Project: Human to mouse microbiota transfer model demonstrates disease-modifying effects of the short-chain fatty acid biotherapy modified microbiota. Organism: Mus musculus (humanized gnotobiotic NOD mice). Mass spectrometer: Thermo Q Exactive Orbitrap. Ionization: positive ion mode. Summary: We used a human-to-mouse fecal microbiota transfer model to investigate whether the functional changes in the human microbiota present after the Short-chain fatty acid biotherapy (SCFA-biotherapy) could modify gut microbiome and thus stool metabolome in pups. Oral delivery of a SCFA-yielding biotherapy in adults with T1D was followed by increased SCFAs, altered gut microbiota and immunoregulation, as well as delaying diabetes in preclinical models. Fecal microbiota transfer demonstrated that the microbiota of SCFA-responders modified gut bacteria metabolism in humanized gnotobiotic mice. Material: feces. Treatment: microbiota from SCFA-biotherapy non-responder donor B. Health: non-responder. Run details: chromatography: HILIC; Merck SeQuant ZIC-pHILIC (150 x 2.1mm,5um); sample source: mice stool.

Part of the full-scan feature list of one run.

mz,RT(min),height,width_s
365.1926,5.82,2.4e6,48
255.1335,5.82,2.0e6,50
234.0773,5.82,1.3e6,65
228.0871,5.82,1.3e6,63
313.1513,5.82,1.3e6,23
253.1185,5.82,1.2e6,62
130.0866,5.83,2.0e6,77
227.1759,5.83,2.0e6,56
228.1233,5.83,1.5e6,31
263.1031,5.83,1.4e6,51
311.1836,5.83,1.4e6,58
236.0924,5.83,1.2e6,80
251.1267,5.83,1.1e6,55
294.1337,5.83,1.1e6,43
352.1386,5.85,2.6e6,57
214.1080,5.85,1.8e6,76
174.1130,5.85,1.4e6,63
242.1141,5.85,1.4e6,72
192.0696,5.86,2.5e6,39
453.2356,5.86,1.8e6,66
295.1293,5.86,1.4e6,56
241.1186,5.86,1.3e6,72
211.1082,5.86,1.3e6,31
256.1299,5.86,1.2e6,49
235.1081,5.88,3.9e6,54
270.0977,5.88,3.7e6,90
138.0916,5.88,2.9e6,80
267.1342,5.88,2.8e6,72
370.1500,5.88,1.5e6,41
218.0929,5.88,1.0e6,70
197.0927,5.88,1.0e6,40
128.0426,5.88,1.0e6,41
176.0923,5.89,1.3e6,71
326.1237,5.89,1.3e6,66
252.1233,5.91,2.0e6,48
271.1122,5.91,1.4e6,34
244.1186,5.92,2.0e6,78
168.1235,5.92,1.3e6,14
365.1453,5.92,1.1e6,40
353.1731,5.92,1.0e6,18
